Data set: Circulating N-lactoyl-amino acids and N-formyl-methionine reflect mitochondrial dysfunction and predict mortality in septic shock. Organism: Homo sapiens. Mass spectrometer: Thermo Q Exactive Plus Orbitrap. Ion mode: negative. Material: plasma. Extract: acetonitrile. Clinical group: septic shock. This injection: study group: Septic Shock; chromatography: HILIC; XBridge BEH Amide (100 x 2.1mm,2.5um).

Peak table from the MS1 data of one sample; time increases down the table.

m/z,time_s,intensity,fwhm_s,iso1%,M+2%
299.156,417,6.7e4,10,-,-
118.942,417,6.5e4,73,-,-
158.989,417,4.7e4,46,-,-
152.047,417,3.8e4,112,-,-
196.976,417,3.8e4,5,-,-
247.057,417,3.4e4,9,-,-
158.912,417,3.2e4,14,-,-
94.981,418,3.8e5,17,-,-
293.135,418,1.1e5,11,-,-
455.007,418,6.2e4,67,-,-
134.018,418,6.1e4,25,-,-
521.036,418,3.7e4,16,-,-
555.011,418,2.9e4,18,-,-
439.033,420,1.4e5,22,-,-
115.004,420,1.3e5,27,-,-
137.036,420,9.7e4,27,-,-
200.945,420,6.5e4,66,-,-
530.992,420,4.1e4,20,-,-
538.980,420,4.1e4,16,-,-
286.917,420,2.9e4,19,-,-
296.038,421,2.2e5,30,9,-
373.003,421,7.2e4,32,-,-
253.032,421,6.9e4,24,-,-
162.049,421,2.7e4,68,-,-
569.055,422,4.3e4,10,-,-
389.154,422,2.8e4,6,-,-
120.012,423,4.8e5,16,-,-
307.151,423,2.4e5,12,14,-
313.172,423,1.3e5,7,-,-
151.984,423,1.0e5,17,-,-
160.025,423,8.4e4,60,-,-
240.016,423,7.2e4,15,-,-
145.014,423,6.9e4,74,-,-
74.007,423,6.0e4,18,-,-
130.041,423,2.9e4,271,-,-
213.078,423,2.8e4,59,-,-
260.999,425,4.9e5,16,8,8
300.991,425,1.3e5,11,-,-
276.973,425,6.1e4,12,-,-
203.068,425,5.9e4,47,-,-
382.994,425,5.5e4,14,-,-
575.071,425,4.7e4,9,-,-
425.005,425,4.5e4,7,-,-
553.090,425,4.2e4,12,-,-
117.997,425,2.9e4,18,-,-
320.062,426,1.4e5,6,-,-
343.003,426,1.1e5,20,-,-
174.041,426,8.8e4,201,-,-
130.087,426,5.6e4,149,-,-
302.052,426,3.9e4,5,-,-
358.976,426,3.8e4,56,-,-
597.054,426,3.0e4,10,-,-
613.020,426,2.9e4,12,-,-
191.050,427,4.1e4,9,-,-
722.709,431,5.7e5,10,77,-
700.713,431,1.1e5,10,75,-
733.700,431,9.6e4,10,83,-
191.108,431,6.3e4,9,-,-
774.701,431,3.8e4,13,105,-
816.703,431,3.3e4,9,-,-
190.931,432,3.7e4,33,-,-
753.709,432,2.8e4,8,74,-
221.060,432,2.8e4,11,-,-
191.012,433,1.1e5,48,-,-
141.013,433,4.0e4,9,-,-
368.059,435,8.6e4,10,-,-
91.030,436,2.4e5,93,-,-
425.081,440,2.8e4,15,-,-
302.147,441,4.1e4,8,-,-
164.978,442,4.8e4,73,-,-
270.943,444,5.1e4,65,-,-
274.141,446,9.3e4,9,-,-
154.062,447,6.4e5,21,-,-
263.013,447,1.3e5,66,-,-
142.996,447,7.9e4,76,-,-
273.891,449,3.2e4,44,-,-
181.010,450,6.0e5,70,-,-
410.988,450,4.3e4,48,-,-
352.946,451,3.6e4,65,-,-
302.948,453,5.9e4,51,-,-
286.974,454,1.1e5,65,-,-
141.012,454,3.0e4,26,-,-
201.136,455,2.9e5,13,9,-
345.016,455,5.6e4,50,-,-
223.118,455,3.4e4,12,-,-
163.025,456,6.2e4,138,-,-
368.976,456,4.7e4,45,-,-
283.139,456,3.9e4,12,-,-
100.986,458,2.4e5,298,-,-
134.047,458,5.2e4,85,-,-
204.971,459,2.3e5,66,-,-
328.985,460,1.1e5,66,-,-
295.005,460,6.1e4,67,-,-
411.043,460,4.1e4,59,-,-
276.950,460,3.4e4,28,-,-
246.981,462,3.1e5,67,-,-
167.021,462,1.2e5,99,-,-
344.959,462,5.9e4,46,-,-
144.976,462,5.1e4,82,-,-
204.913,462,4.3e4,53,-,-
180.952,462,4.0e4,55,-,-
446.965,462,3.8e4,35,-,-
320.914,462,3.3e4,35,-,-
254.961,462,3.2e4,32,-,-
200.955,463,5.2e4,43,-,-
116.960,464,3.4e4,153,-,-
182.013,466,3.4e4,72,-,-
182.989,467,5.6e4,70,-,-
98.949,468,7.0e4,65,-,-
298.932,469,1.0e5,37,-,-
183.016,469,4.5e4,86,-,-
139.026,469,3.6e4,81,-,-
209.934,469,2.8e4,45,-,-
196.984,471,5.3e4,62,-,-
114.980,471,5.0e4,307,-,-
116.973,471,4.6e4,50,-,-
278.987,471,3.0e4,66,-,-
384.951,471,2.9e4,46,-,-
262.955,472,1.1e5,56,-,-
282.958,473,2.1e5,44,-,-
220.945,473,1.2e5,63,-,-
364.961,473,9.6e4,41,-,-
305.023,473,7.5e4,66,-,-
178.973,475,4.3e5,42,-,-
200.986,475,8.2e4,40,-,-
380.935,475,5.7e4,36,-,-
313.931,475,3.8e4,37,-,-
310.979,475,3.6e4,48,-,-
387.027,475,2.9e4,56,-,-
260.976,476,2.0e5,43,-,-
118.952,476,4.7e4,48,-,-
286.912,476,4.0e4,25,-,-
310.903,476,3.9e4,30,-,-
360.935,476,3.0e4,31,-,-
278.932,476,2.9e4,32,-,-
291.105,477,2.8e4,7,-,-
269.123,478,1.6e5,8,-,-
209.102,478,5.3e4,9,-,-
307.079,478,4.6e4,6,-,-
351.127,478,3.3e4,5,-,-
187.120,480,7.8e5,11,9,-
285.097,480,2.8e4,7,-,-
215.033,480,2.8e4,99,-,-
359.093,481,8.1e4,13,-,-
213.086,481,7.2e4,11,-,-
277.090,482,2.3e5,15,11,-
337.111,482,1.8e5,17,12,-
375.067,482,1.4e5,11,-,-
419.114,482,6.5e4,12,-,-
383.214,482,5.5e4,10,-,-
361.232,482,4.2e4,10,-,-
397.048,482,4.2e4,10,-,-
317.083,482,2.9e4,21,-,-
195.086,483,4.2e5,15,8,-
305.048,483,2.3e5,15,-,-
174.102,483,1.5e5,12,-,-
327.177,483,1.3e5,7,-,-
178.060,483,7.3e4,12,-,-
258.082,483,4.5e4,13,-,-
353.085,483,4.5e4,16,-,-
347.070,483,3.9e4,13,-,-
221.031,483,3.8e4,36,-,-
413.023,483,3.3e4,18,-,-
299.074,483,3.3e4,11,-,-
131.077,483,3.1e4,21,-,-
369.198,485,6.2e5,11,11,-
521.328,485,1.5e5,8,22,-
451.202,485,1.4e5,11,20,-
113.025,485,1.1e5,291,-,-
489.157,485,7.6e4,13,-,-
385.173,485,6.4e4,10,-,-
565.292,485,6.0e4,8,-,-
533.205,485,4.7e4,11,-,-
543.310,485,4.4e4,8,-,-
235.079,485,4.4e4,16,-,-
391.181,485,4.1e4,10,-,-
147.041,485,2.8e4,31,-,-
94.981,486,7.1e5,126,-,-
293.064,486,3.4e5,18,-,-
347.216,486,3.1e5,11,10,-
271.082,486,2.7e5,15,9,-
156.078,486,1.4e5,12,-,-
118.051,486,1.4e5,67,-,-
467.175,486,8.5e4,12,-,-
171.075,486,4.9e4,23,-,-
487.178,486,4.1e4,17,-,-
211.060,486,3.5e4,17,-,-
160.062,486,2.8e4,214,-,-
107.046,487,1.4e5,67,-,-
193.035,487,1.2e5,68,-,-
189.125,487,9.5e4,11,-,-
104.036,487,7.8e4,59,-,-
231.063,487,5.9e4,16,-,-
145.156,487,5.6e4,15,-,-
445.194,487,5.1e4,11,-,-
122.036,487,4.8e4,107,-,-
309.037,487,4.4e4,16,-,-
149.045,487,4.3e4,88,-,-
132.080,487,3.4e4,17,-,-
209.081,487,3.1e4,12,-,-
319.210,487,3.0e4,7,-,-
135.030,488,4.6e5,107,-,-
341.192,488,3.7e5,10,15,-
423.195,488,9.3e4,11,-,-
299.170,488,6.1e4,23,-,-
115.921,488,4.3e4,15,-,-
363.174,488,3.9e4,11,-,-
120.057,488,3.6e4,197,-,-
175.025,488,3.1e4,97,-,-
357.166,488,3.1e4,8,-,-
131.078,488,3.0e4,13,-,-
475.136,488,2.9e4,15,-,-
540.088,488,2.9e4,17,-,-
383.194,488,2.9e4,7,-,-
146.095,489,2.1e5,12,-,-
293.176,489,1.9e5,201,21,-
313.089,489,1.8e5,15,-,-
131.046,489,1.6e5,32,-,-
146.046,489,7.4e4,151,-,-
361.111,489,7.1e4,13,-,-
331.182,489,7.0e4,12,-,-
461.151,489,6.5e4,13,-,-
241.086,489,6.3e4,13,-,-
197.093,489,5.3e4,26,-,-
173.095,489,4.9e4,16,-,-
105.019,489,3.9e4,82,-,-
505.199,489,3.6e4,11,-,-
96.978,489,3.4e4,61,-,-
355.208,489,3.2e4,10,-,-
175.072,489,3.0e4,48,-,-
157.051,489,2.8e4,98,-,-
119.035,491,7.6e5,141,-,-
185.091,491,3.2e5,15,8,-
227.101,491,3.0e5,27,-,-
182.032,491,2.8e5,215,7,-
195.051,491,1.9e5,111,-,-
165.041,491,1.5e5,139,-,-
267.094,491,1.4e5,18,-,-
325.162,491,1.2e5,13,-,-
331.100,491,1.0e5,15,-,-
229.081,491,9.1e4,16,-,-
333.079,491,8.8e4,10,-,-
283.265,491,7.2e4,239,-,-
243.075,491,5.4e4,17,-,-
343.100,491,3.8e4,15,-,-
439.169,491,3.5e4,8,-,-
251.042,491,3.4e4,45,-,-
241.118,491,3.3e4,15,-,-
327.201,491,3.2e4,10,-,-
379.030,491,3.0e4,17,-,-
146.966,491,2.8e4,27,-,-
313.186,492,2.6e5,15,14,-
309.105,492,5.8e4,20,-,-
391.041,492,5.7e4,17,-,-
230.076,492,5.3e4,16,-,-
127.051,492,3.8e4,32,-,-
151.026,492,3.6e4,41,-,-
391.108,492,2.9e4,18,-,-
247.166,493,5.9e4,10,-,-
203.057,493,4.6e4,18,-,-
95.981,493,4.3e4,114,-,-
178.072,493,3.6e4,27,-,-
281.031,493,3.3e4,17,-,-
433.145,493,3.2e4,13,-,-
279.073,493,3.1e4,8,-,-
283.133,493,3.0e4,18,-,-
397.040,494,5.4e4,18,-,-
385.017,494,4.0e4,20,-,-
265.057,495,2.4e5,20,-,-
347.060,495,9.0e4,23,-,-
349.097,495,4.4e4,21,-,-
144.067,495,3.7e4,75,-,-
333.066,495,3.3e4,22,-,-
512.082,495,2.9e4,22,-,-
369.043,495,2.8e4,20,-,-
155.046,497,1.5e5,87,-,-
319.027,497,3.8e4,90,-,-
433.026,497,3.4e4,55,-,-
161.093,500,7.3e4,21,-,-
82.954,500,6.2e4,128,-,-
114.936,509,4.2e4,191,-,-
310.979,509,3.1e4,44,-,-
295.005,510,3.9e4,122,-,-
72.993,512,9.5e4,476,-,-
147.947,512,2.9e4,213,-,-
302.948,513,3.9e4,175,-,-
173.130,514,1.3e5,11,-,-
200.945,514,3.0e4,181,-,-
78.959,518,4.7e5,308,-,-
200.955,518,4.9e4,223,-,-
204.913,519,3.7e4,48,-,-
180.952,521,3.3e4,110,-,-
196.903,521,3.2e4,64,-,-
246.981,522,2.1e5,214,-,-
191.013,528,1.2e5,62,-,-
455.007,529,3.1e4,67,-,-
239.872,531,5.0e4,173,-,-
190.930,531,4.2e4,23,-,-
191.027,532,1.3e5,62,-,-
191.011,533,1.5e5,68,-,-
625.972,533,3.2e4,82,-,-
508.001,534,9.5e4,69,-,-
191.032,534,5.4e4,82,-,-
191.029,536,1.4e5,87,-,-
427.001,536,3.8e4,52,-,-
190.932,537,5.4e4,8,-,-
343.784,537,2.9e4,11,-,-
91.030,538,2.1e5,28,-,-
343.978,538,1.0e5,39,-,-
144.030,538,3.4e4,126,-,-
483.946,538,3.0e4,60,-,-
504.012,540,2.8e4,57,-,-
242.873,541,4.6e4,186,-,-
344.024,541,3.9e4,55,-,-
561.931,541,3.5e4,66,-,-
73.030,542,5.3e5,125,-,-
425.999,542,2.6e5,62,-,-
191.049,542,3.0e4,13,-,-
191.034,543,3.1e4,45,-,-
344.013,545,7.7e4,59,-,-
191.109,545,6.3e4,8,-,-
80.012,545,2.8e4,111,-,-
91.030,546,2.2e5,15,-,-
344.017,546,1.1e5,61,-,-
710.980,546,6.5e4,42,-,-
523.975,546,3.5e4,57,-,-
372.971,546,3.3e4,50,-,-
479.928,546,3.1e4,56,-,-
160.911,546,3.0e4,292,-,-
145.098,547,2.0e5,31,-,-
543.968,547,5.3e4,63,-,-
103.921,547,3.6e4,52,-,-
461.965,548,1.1e5,74,19,-
112.012,548,6.7e4,93,-,-
583.913,548,5.0e4,62,-,-
294.994,550,1.6e5,54,-,-
485.936,550,7.9e4,66,-,-
688.997,550,6.0e4,32,-,-
86.001,550,3.2e4,50,-,-
190.036,551,2.0e5,74,12,-
74.025,551,8.3e4,359,-,-
465.991,551,7.5e4,61,-,-
300.005,551,5.5e4,37,-,-
293.998,551,5.0e4,52,-,-
590.005,551,4.5e4,60,-,-
88.988,552,2.4e5,274,-,-
463.954,554,1.7e5,70,-,-
240.871,554,1.0e5,213,-,-
567.939,554,5.0e4,52,-,-
73.030,556,5.3e5,113,-,-
200.986,556,1.6e5,131,-,-
236.871,556,4.7e4,169,-,-
238.870,557,7.5e4,203,-,-
237.871,559,7.8e4,187,-,-
234.872,559,6.8e4,174,-,-
477.939,559,3.1e4,81,-,-
143.916,562,1.4e5,355,-,-
165.019,562,5.6e4,360,-,-
119.035,564,6.8e5,270,-,-
96.960,564,1.8e5,156,-,-
190.931,564,4.6e4,8,-,-
276.950,568,4.0e4,209,-,-
91.030,577,2.1e5,41,-,-
145.051,578,2.8e4,97,-,-
220.945,581,7.8e4,195,-,-
364.961,582,8.7e4,245,-,-
262.955,583,9.1e4,225,-,-
286.974,595,5.9e4,177,-,-
172.950,599,2.9e4,52,-,-
282.958,606,1.9e5,250,-,-
380.935,606,6.0e4,216,-,-
344.959,610,3.9e4,218,-,-
320.914,614,2.9e4,233,-,-
260.976,617,2.3e5,267,-,-
278.932,617,5.6e4,233,-,-
340.924,617,3.0e4,124,-,-
91.030,618,2.0e5,40,-,-
178.973,623,5.6e5,287,-,-
191.013,623,4.3e4,27,-,-
182.013,626,2.9e4,109,-,-
328.985,630,7.6e4,215,-,-
278.001,630,4.1e4,111,-,-
360.935,633,4.5e4,177,-,-
263.013,634,1.1e5,254,-,-
122.025,634,5.6e4,25,-,-
198.984,634,3.1e4,250,-,-
305.023,635,9.0e4,248,-,-
91.030,644,1.7e5,20,-,-
410.988,644,2.9e4,215,-,-
345.016,646,5.4e4,183,-,-
122.025,647,5.3e4,22,-,-
247.990,648,4.8e4,157,-,-
223.020,655,1.9e5,380,-,-
91.030,665,1.6e5,33,-,-
278.987,665,3.1e4,210,-,-
387.027,668,3.4e4,234,-,-
276.895,668,3.0e4,218,-,-
446.964,669,3.5e4,168,-,-
216.929,673,1.1e5,277,-,-
298.932,673,1.1e5,250,-,-
